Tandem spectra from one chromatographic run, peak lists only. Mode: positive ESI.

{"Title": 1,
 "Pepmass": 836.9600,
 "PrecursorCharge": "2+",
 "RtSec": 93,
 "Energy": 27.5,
 "mzs": [125.205, 133.086, 134.887, 146.066, 154.921, 176.206, 185.802, 214.563, 225.229, 235.553, 303.387, 481.158, 858.142, 1088.845, 1549.184],
 "intensities": [246, 1000, 241, 270, 229, 244, 304, 282, 319, 306, 341, 393, 540, 474, 531]}

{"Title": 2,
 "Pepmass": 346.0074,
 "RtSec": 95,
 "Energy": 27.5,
 "mzs": [91.949, 177.841, 211.016, 232.063, 291.974, 302.031],
 "intensities": [382, 439, 419, 749, 523, 1000]}

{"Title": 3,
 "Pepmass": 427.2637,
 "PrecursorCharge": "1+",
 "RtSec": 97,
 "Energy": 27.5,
 "mzs": [427.147, 427.268],
 "intensities": [6, 1000]}

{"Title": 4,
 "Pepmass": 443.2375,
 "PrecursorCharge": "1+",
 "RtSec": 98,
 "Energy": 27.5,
 "mzs": [52.997, 79.096, 86.976, 91.950, 110.937, 257.192, 443.241],
 "intensities": [64, 73, 78, 105, 70, 86, 1000]}

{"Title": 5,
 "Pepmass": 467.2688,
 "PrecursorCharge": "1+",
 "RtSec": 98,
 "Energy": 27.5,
 "mzs": [51.919, 57.070, 62.048, 81.928, 91.952, 98.022, 166.142, 176.128, 221.112, 280.137, 334.666, 467.275],
 "intensities": [46, 19, 9, 10, 49, 9, 12, 10, 19, 14, 11, 1000]}

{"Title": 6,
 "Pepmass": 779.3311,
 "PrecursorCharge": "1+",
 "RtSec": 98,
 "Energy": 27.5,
 "mzs": [82.901, 89.060, 91.952, 93.071, 189.880, 265.192, 319.723, 357.012, 409.835, 523.148, 540.109, 655.065, 779.340],
 "intensities": [73, 222, 163, 83, 88, 81, 83, 81, 81, 83, 82, 95, 1000]}

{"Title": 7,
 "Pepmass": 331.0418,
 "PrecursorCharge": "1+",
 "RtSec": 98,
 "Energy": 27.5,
 "mzs": [56.965, 58.927, 66.884, 72.001, 76.892, 91.951, 151.077, 225.056, 243.064, 261.076, 269.045, 287.056, 287.086, 305.067, 328.085, 331.046],
 "intensities": [133, 112, 103, 116, 129, 655, 143, 524, 702, 272, 315, 1000, 175, 445, 185, 181]}

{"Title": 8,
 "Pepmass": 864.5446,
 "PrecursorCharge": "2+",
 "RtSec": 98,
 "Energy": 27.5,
 "mzs": [120.967, 133.086, 155.070, 177.111, 208.331, 323.260, 426.360, 493.531, 983.981],
 "intensities": [203, 1000, 188, 282, 203, 348, 290, 279, 333]}

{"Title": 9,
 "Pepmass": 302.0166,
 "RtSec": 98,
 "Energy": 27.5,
 "mzs": [112.100, 158.060, 227.119, 261.147, 270.124],
 "intensities": [81, 81, 1000, 63, 922]}

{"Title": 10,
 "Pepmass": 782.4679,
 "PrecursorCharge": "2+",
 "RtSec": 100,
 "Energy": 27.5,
 "mzs": [126.274, 131.071, 133.086, 142.991, 145.304, 177.112, 189.469, 199.097, 217.930, 229.766, 283.174, 303.175, 327.364, 435.590, 477.803, 674.692, 1092.099, 1119.756],
 "intensities": [73, 94, 1000, 86, 76, 310, 85, 108, 104, 102, 162, 101, 127, 115, 110, 140, 161, 160]}

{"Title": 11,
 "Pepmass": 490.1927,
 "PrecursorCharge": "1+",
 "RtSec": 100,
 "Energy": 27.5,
 "mzs": [77.101, 91.953, 96.004, 194.800, 287.307, 294.690, 420.242],
 "intensities": [345, 1000, 388, 476, 381, 418, 468]}

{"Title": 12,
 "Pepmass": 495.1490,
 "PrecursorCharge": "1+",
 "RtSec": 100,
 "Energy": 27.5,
 "mzs": [54.958, 55.017, 91.953, 178.939, 180.163, 188.898, 262.982, 459.176, 495.154],
 "intensities": [21, 51, 52, 27, 31, 27, 30, 41, 1000]}

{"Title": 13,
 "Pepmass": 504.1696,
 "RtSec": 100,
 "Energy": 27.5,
 "mzs": [80.045, 91.949, 105.998, 125.016, 131.968, 146.061, 154.004, 179.063, 238.100, 259.996, 267.081, 298.125, 504.173],
 "intensities": [39, 147, 40, 111, 39, 745, 42, 58, 67, 42, 1000, 64, 159]}

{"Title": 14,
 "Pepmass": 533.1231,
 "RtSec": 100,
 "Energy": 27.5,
 "mzs": [59.912, 91.949, 91.954, 263.129, 369.246, 390.749, 413.032, 533.126],
 "intensities": [61, 112, 120, 92, 77, 77, 72, 1000]}

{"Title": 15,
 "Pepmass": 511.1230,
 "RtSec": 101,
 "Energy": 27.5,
 "mzs": [69.047, 91.951, 109.052, 111.904, 178.109, 221.932, 262.028, 511.128],
 "intensities": [288, 1000, 249, 319, 265, 281, 350, 738]}

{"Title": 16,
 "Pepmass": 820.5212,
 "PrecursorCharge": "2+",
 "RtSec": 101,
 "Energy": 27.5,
 "mzs": [119.945, 133.086, 138.216, 229.148, 258.064, 265.194, 277.475, 285.705, 308.764, 323.262, 338.355, 347.678, 857.778],
 "intensities": [215, 1000, 222, 255, 306, 311, 396, 330, 344, 436, 310, 348, 468]}

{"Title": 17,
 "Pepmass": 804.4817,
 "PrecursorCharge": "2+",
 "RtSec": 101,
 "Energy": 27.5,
 "mzs": [133.086, 151.764, 176.860, 177.113, 195.898, 214.269, 249.080, 281.351, 948.205, 1247.194, 1296.581],
 "intensities": [1000, 114, 124, 230, 135, 130, 142, 150, 203, 210, 206]}

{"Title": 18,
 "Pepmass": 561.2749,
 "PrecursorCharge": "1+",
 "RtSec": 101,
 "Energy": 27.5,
 "mzs": [91.949, 91.954, 104.107, 122.976, 149.909, 184.074, 342.805, 430.207, 561.281],
 "intensities": [137, 181, 232, 94, 112, 134, 136, 237, 1000]}

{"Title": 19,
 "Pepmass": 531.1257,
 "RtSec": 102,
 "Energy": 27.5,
 "mzs": [91.952, 109.123, 360.323, 531.131],
 "intensities": [507, 107, 108, 1000]}

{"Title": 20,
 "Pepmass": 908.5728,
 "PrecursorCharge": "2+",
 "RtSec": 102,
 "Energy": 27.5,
 "mzs": [133.086, 156.725, 254.675, 301.415, 312.071, 323.258, 329.247, 1231.996, 1481.755],
 "intensities": [1000, 313, 381, 430, 445, 489, 426, 750, 608]}

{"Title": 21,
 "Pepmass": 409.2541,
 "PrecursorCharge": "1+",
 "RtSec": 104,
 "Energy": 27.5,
 "mzs": [91.952, 297.132, 409.258],
 "intensities": [6, 6, 1000]}

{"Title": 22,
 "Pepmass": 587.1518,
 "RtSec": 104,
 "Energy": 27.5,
 "mzs": [50.061, 91.948, 91.953, 96.899, 122.958, 222.115, 551.184, 585.078, 587.157],
 "intensities": [34, 69, 121, 47, 41, 47, 101, 54, 1000]}

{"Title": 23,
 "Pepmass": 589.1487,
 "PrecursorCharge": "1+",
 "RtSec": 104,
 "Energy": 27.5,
 "mzs": [89.060, 91.950, 130.159, 130.922, 553.172, 589.155],
 "intensities": [56, 164, 62, 61, 78, 1000]}

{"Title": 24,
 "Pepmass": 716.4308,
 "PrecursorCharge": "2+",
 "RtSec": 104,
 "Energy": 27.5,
 "mzs": [133.086, 167.727, 177.114, 211.982, 285.413, 290.239, 346.721, 361.337, 799.270, 877.977, 1191.096, 1290.843, 1402.742],
 "intensities": [1000, 118, 245, 155, 152, 143, 164, 147, 157, 183, 146, 170, 161]}

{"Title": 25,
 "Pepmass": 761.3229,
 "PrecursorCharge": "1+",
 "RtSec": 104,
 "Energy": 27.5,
 "mzs": [88.920, 89.060, 91.952, 121.857, 133.086, 135.967, 182.037, 595.101, 761.329],
 "intensities": [62, 506, 178, 55, 279, 58, 63, 76, 1000]}

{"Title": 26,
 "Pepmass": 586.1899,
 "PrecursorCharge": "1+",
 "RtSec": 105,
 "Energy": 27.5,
 "mzs": [57.034, 91.949, 91.955, 93.011, 95.008, 141.091, 149.036, 151.034, 184.075, 221.113],
 "intensities": [1000, 483, 591, 471, 623, 340, 378, 260, 525, 614]}

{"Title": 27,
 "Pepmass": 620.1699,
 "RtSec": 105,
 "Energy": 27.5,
 "mzs": [58.080, 77.038, 89.060, 91.950, 93.010, 101.075, 133.087, 224.887, 280.840, 463.238, 571.965],
 "intensities": [271, 328, 954, 1000, 481, 346, 484, 335, 364, 368, 420]}

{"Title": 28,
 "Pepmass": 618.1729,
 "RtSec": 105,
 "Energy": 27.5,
 "mzs": [89.060, 91.951, 125.016, 345.289, 402.957, 412.210],
 "intensities": [307, 1000, 231, 226, 229, 427]}

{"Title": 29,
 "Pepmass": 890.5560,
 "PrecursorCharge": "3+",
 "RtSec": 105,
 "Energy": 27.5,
 "mzs": [202.050, 226.994, 241.942, 275.651, 285.327, 298.851, 330.368, 393.007, 400.695, 490.260, 2525.851],
 "intensities": [550, 678, 560, 641, 521, 614, 662, 606, 598, 682, 1000]}

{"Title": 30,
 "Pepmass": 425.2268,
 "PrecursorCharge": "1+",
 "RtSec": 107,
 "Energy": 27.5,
 "mzs": [66.031, 77.894, 91.950, 100.935, 425.231],
 "intensities": [65, 66, 207, 58, 1000]}

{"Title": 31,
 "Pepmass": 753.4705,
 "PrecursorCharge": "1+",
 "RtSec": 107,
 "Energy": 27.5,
 "mzs": [89.060, 91.952, 133.087, 285.863, 550.250, 753.477],
 "intensities": [267, 73, 120, 57, 64, 1000]}

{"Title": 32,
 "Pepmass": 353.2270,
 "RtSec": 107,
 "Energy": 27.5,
 "mzs": [91.952, 139.857, 155.132, 295.959, 309.037, 353.231],
 "intensities": [80, 17, 17, 23, 23, 1000]}

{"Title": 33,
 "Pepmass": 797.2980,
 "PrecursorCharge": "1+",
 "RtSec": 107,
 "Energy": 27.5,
 "mzs": [65.051, 87.044, 89.060, 91.949, 133.086, 390.690, 443.873, 630.012, 674.028, 777.074, 797.299],
 "intensities": [282, 397, 1000, 908, 604, 300, 317, 342, 323, 405, 991]}

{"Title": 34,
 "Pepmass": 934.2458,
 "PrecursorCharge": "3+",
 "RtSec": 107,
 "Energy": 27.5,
 "mzs": [264.509, 451.636, 538.091, 720.039, 856.030, 1063.157],
 "intensities": [609, 577, 883, 742, 703, 1000]}

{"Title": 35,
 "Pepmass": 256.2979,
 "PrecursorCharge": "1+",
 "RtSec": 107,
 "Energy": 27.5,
 "mzs": [60.081, 79.106, 91.952, 101.899, 256.301],
 "intensities": [8, 8, 10, 9, 1000]}

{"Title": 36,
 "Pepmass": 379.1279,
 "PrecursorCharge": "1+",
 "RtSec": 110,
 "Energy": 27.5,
 "mzs": [78.873, 91.952, 99.054, 161.944, 196.870, 216.765, 309.171, 351.283],
 "intensities": [436, 779, 385, 431, 423, 490, 1000, 497]}

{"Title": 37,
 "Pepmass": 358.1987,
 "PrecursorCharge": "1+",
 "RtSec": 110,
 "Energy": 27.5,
 "mzs": [74.061, 82.044, 85.029, 91.949, 99.044, 191.106, 244.988, 317.058],
 "intensities": [741, 417, 386, 886, 1000, 727, 519, 865]}

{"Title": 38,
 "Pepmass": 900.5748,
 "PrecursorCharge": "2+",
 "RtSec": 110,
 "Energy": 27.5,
 "mzs": [133.086, 177.112, 188.835, 206.071, 252.044, 264.104, 482.354, 1029.724, 1406.590, 1523.064],
 "intensities": [1000, 269, 262, 230, 252, 326, 318, 416, 465, 476]}

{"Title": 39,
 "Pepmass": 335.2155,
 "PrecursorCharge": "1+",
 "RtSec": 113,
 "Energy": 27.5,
 "mzs": [91.953, 109.102, 135.843, 247.841, 272.317, 329.053, 335.220],
 "intensities": [22, 11, 11, 11, 11, 12, 1000]}

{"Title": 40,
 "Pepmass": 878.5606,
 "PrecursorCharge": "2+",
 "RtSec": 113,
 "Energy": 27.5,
 "mzs": [126.645, 133.086, 170.393, 177.113, 178.403, 210.635, 252.653, 256.163, 257.482, 281.770, 303.241, 307.264, 309.277, 451.027, 455.715, 515.158, 551.506, 1336.001],
 "intensities": [162, 1000, 190, 225, 208, 211, 230, 238, 218, 260, 253, 781, 270, 255, 261, 328, 288, 360]}

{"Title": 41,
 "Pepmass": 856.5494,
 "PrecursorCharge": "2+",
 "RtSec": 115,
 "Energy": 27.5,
 "mzs": [123.486, 133.086, 177.112, 307.264, 337.089, 963.403],
 "intensities": [213, 1000, 363, 791, 348, 409]}

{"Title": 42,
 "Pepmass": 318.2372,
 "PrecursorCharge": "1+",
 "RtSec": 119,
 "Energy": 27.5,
 "mzs": [55.070, 69.073, 91.951, 111.897, 156.099, 318.241],
 "intensities": [16, 18, 44, 18, 19, 1000]}

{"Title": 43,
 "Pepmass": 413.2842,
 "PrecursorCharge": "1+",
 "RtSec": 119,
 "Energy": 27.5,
 "mzs": [56.986, 91.951, 277.295, 353.026, 413.289],
 "intensities": [16, 30, 20, 33, 1000]}

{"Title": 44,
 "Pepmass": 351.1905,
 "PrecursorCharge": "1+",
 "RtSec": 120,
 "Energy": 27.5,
 "mzs": [76.050, 91.952, 121.897, 274.049],
 "intensities": [506, 1000, 510, 621]}

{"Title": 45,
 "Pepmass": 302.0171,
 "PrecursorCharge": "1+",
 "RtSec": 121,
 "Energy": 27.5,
 "mzs": [70.066, 91.950, 111.080, 112.100],
 "intensities": [191, 184, 169, 1000]}

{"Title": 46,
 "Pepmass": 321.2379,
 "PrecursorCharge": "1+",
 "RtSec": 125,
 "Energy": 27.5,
 "mzs": [91.950, 91.954, 191.107, 219.140, 251.166, 269.853, 289.219, 321.241],
 "intensities": [68, 40, 45, 105, 182, 49, 148, 1000]}

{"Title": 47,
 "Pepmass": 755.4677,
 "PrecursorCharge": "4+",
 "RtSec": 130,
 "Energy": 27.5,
 "mzs": [230.500, 271.039, 282.076, 429.014, 441.788, 465.598, 711.564, 755.476, 833.493, 1357.934, 1650.031, 2095.678],
 "intensities": [50, 53, 53, 69, 74, 66, 80, 1000, 65, 84, 107, 91]}

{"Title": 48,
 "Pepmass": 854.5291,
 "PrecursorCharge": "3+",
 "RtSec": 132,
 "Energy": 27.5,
 "mzs": [196.167, 215.181, 220.441, 307.263, 309.279, 348.545, 676.472, 2268.544],
 "intensities": [533, 590, 476, 896, 1000, 664, 747, 990]}

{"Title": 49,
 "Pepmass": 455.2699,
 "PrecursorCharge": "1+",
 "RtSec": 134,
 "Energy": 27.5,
 "mzs": [120.081, 219.175, 237.106, 455.274],
 "intensities": [228, 1000, 178, 91]}

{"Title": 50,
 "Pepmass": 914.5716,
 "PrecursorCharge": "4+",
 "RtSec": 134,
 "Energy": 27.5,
 "mzs": [277.655, 309.280, 327.203, 509.046, 1125.757, 1185.303, 3399.606],
 "intensities": [328, 1000, 387, 490, 457, 424, 573]}

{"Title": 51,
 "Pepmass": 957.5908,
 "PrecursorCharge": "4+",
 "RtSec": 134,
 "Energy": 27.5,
 "mzs": [302.297, 314.975, 371.230, 431.218, 490.293, 510.301, 875.339, 1377.316],
 "intensities": [417, 410, 476, 598, 1000, 833, 530, 745]}

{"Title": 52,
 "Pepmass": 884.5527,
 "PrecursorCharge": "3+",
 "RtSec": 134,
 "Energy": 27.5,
 "mzs": [251.426, 281.250, 307.265, 309.280, 785.797, 985.648, 1558.394, 1643.193, 1884.802],
 "intensities": [330, 413, 574, 1000, 516, 421, 600, 559, 551]}

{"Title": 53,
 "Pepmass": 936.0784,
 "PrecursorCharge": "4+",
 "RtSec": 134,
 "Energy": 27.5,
 "mzs": [309.280, 352.839, 501.519, 1319.749, 1514.079, 2162.748, 3223.931, 3589.799],
 "intensities": [1000, 301, 327, 587, 485, 506, 555, 595]}

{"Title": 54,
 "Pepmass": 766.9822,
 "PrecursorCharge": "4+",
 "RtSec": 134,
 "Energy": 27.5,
 "mzs": [213.500, 246.878, 281.246, 307.264, 309.279, 891.482],
 "intensities": [339, 418, 495, 1000, 650, 560]}

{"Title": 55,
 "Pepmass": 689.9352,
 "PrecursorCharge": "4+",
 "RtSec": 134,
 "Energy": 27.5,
 "mzs": [213.220, 232.507, 244.635, 248.757, 280.967, 400.626, 404.889, 466.718, 541.622],
 "intensities": [982, 798, 679, 838, 852, 853, 803, 972, 1000]}

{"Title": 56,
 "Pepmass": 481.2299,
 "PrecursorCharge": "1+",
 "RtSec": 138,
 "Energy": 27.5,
 "mzs": [91.953, 146.982, 184.074, 335.262, 481.235],
 "intensities": [125, 571, 163, 82, 1000]}

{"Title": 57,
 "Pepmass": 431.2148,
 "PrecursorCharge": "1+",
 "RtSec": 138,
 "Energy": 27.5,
 "mzs": [91.952, 105.059, 135.073, 146.982, 191.805, 285.242, 363.737, 431.219],
 "intensities": [216, 92, 91, 402, 83, 398, 103, 1000]}

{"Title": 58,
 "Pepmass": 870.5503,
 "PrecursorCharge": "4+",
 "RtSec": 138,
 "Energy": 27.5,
 "mzs": [283.176, 309.280, 310.283, 327.203, 368.071, 371.228, 451.701, 528.903, 1587.405, 2131.687],
 "intensities": [288, 1000, 148, 344, 167, 279, 158, 156, 216, 223]}

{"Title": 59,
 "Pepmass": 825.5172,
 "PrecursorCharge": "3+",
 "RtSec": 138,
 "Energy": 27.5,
 "mzs": [171.951, 177.113, 281.246, 283.180, 294.537, 307.264, 309.280, 327.203, 343.346, 450.774, 537.832, 568.804, 1099.181, 1129.890, 1589.462, 2153.979],
 "intensities": [198, 620, 289, 259, 230, 568, 1000, 319, 276, 264, 273, 307, 307, 320, 337, 418]}

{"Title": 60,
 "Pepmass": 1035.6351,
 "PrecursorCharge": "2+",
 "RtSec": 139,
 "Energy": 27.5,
 "mzs": [184.074, 200.403, 228.128, 292.263, 410.635, 468.310, 484.211, 508.875, 518.325, 564.796, 568.344, 580.024, 598.142, 799.865, 1139.672, 1391.374],
 "intensities": [1000, 79, 87, 104, 110, 161, 126, 231, 632, 119, 127, 151, 143, 166, 139, 160]}

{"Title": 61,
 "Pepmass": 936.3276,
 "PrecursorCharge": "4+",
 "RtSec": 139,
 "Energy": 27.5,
 "mzs": [271.414, 307.263, 309.279, 310.284, 468.311, 469.315, 473.817, 529.620, 863.267, 1226.534, 2154.204, 2712.780],
 "intensities": [428, 422, 1000, 411, 718, 711, 422, 400, 487, 503, 544, 571]}

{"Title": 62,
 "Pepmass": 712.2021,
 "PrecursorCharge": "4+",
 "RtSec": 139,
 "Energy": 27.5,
 "mzs": [217.129, 281.248, 411.136, 552.887, 673.772, 698.074, 733.238, 909.890, 1165.137, 2117.225, 2507.187],
 "intensities": [501, 958, 734, 831, 925, 832, 764, 905, 939, 1000, 996]}

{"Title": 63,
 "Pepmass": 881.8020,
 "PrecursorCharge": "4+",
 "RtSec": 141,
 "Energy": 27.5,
 "mzs": [247.934, 309.280, 328.328, 371.233, 391.842, 423.694, 690.365, 3397.893],
 "intensities": [157, 1000, 178, 263, 193, 192, 259, 302]}

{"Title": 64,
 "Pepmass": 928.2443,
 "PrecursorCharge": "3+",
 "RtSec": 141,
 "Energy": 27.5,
 "mzs": [212.160, 239.151, 274.524, 285.964, 307.265, 309.279, 419.219, 421.267, 432.629, 495.321, 1062.418],
 "intensities": [264, 509, 312, 311, 1000, 852, 436, 487, 391, 385, 444]}

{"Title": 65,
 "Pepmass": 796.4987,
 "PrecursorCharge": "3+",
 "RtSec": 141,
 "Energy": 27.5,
 "mzs": [175.098, 175.951, 177.112, 177.587, 249.318, 281.248, 307.264, 309.278, 428.087, 508.641, 579.662, 588.740, 622.401, 681.865, 909.738, 1854.926, 2100.633],
 "intensities": [174, 152, 463, 146, 158, 251, 434, 1000, 219, 304, 227, 232, 210, 231, 293, 282, 352]}

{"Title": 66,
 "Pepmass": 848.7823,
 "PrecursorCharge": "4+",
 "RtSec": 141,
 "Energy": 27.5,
 "mzs": [283.177, 298.776, 307.262, 307.390, 309.280, 310.282, 327.201, 371.231, 372.048, 385.313, 415.256, 486.144, 515.892, 573.243, 595.555],
 "intensities": [256, 233, 283, 210, 1000, 394, 357, 291, 235, 259, 403, 274, 270, 281, 358]}

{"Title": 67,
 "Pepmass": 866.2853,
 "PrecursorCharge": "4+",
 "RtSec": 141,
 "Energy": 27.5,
 "mzs": [304.024, 309.279, 310.287, 371.686, 377.010, 558.802, 1317.976, 1357.806, 1596.155],
 "intensities": [293, 1000, 342, 331, 325, 459, 396, 476, 615]}

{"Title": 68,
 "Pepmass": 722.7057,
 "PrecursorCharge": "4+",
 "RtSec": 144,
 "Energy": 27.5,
 "mzs": [262.970, 294.786, 307.265, 571.515, 1214.528, 1714.894],
 "intensities": [550, 575, 1000, 643, 891, 863]}

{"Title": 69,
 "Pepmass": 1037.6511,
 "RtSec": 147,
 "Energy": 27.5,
 "mzs": [86.097, 104.107, 184.074, 476.317, 494.326, 544.342],
 "intensities": [44, 265, 1000, 37, 136, 53]}

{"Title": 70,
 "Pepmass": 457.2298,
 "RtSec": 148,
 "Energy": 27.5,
 "mzs": [91.948, 91.954, 146.983, 311.260, 431.485, 449.451, 457.233],
 "intensities": [222, 264, 448, 303, 150, 132, 1000]}

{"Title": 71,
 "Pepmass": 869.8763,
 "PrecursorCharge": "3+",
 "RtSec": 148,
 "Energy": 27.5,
 "mzs": [195.123, 221.139, 239.151, 283.175, 283.262, 307.264, 308.269, 309.279, 331.179, 371.226, 375.203, 599.432, 758.897, 1058.182, 1152.310, 1411.201, 1822.535, 2572.415],
 "intensities": [196, 159, 294, 292, 146, 708, 174, 1000, 140, 133, 160, 140, 149, 170, 165, 160, 177, 188]}

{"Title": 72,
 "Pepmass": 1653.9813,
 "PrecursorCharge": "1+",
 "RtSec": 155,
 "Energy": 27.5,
 "mzs": [146.982, 192.590, 196.967, 239.262, 246.879, 253.779, 282.800, 301.599, 330.315, 483.255, 507.249, 508.255, 566.323, 567.328, 734.042, 815.947, 1427.208],
 "intensities": [83, 55, 50, 60, 63, 59, 55, 54, 59, 78, 1000, 293, 584, 149, 70, 78, 87]}

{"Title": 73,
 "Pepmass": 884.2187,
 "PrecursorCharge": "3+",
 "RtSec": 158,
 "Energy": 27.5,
 "mzs": [239.149, 243.124, 283.177, 307.264, 309.280, 327.201, 369.773, 423.526, 2389.526],
 "intensities": [211, 222, 209, 1000, 774, 279, 150, 154, 186]}

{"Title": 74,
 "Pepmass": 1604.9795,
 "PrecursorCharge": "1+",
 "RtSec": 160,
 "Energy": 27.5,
 "mzs": [146.982, 226.644, 337.275, 478.757, 483.250, 507.250, 542.323, 566.325, 593.922, 740.323, 1028.533, 1059.788, 1111.624],
 "intensities": [71, 23, 26, 22, 1000, 554, 600, 254, 29, 28, 25, 26, 30]}

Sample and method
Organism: Mus musculus
Acquired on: Thermo Q Exactive Orbitrap
Sample: medium: high-fat diet; material: blood plasma; treatment: dimethyl fumarate; diet: HFD; chromatography: Reversed phase; Thermo Acclaim C30 (150 x 2.1mm,3um); sample source: Plasma
Study: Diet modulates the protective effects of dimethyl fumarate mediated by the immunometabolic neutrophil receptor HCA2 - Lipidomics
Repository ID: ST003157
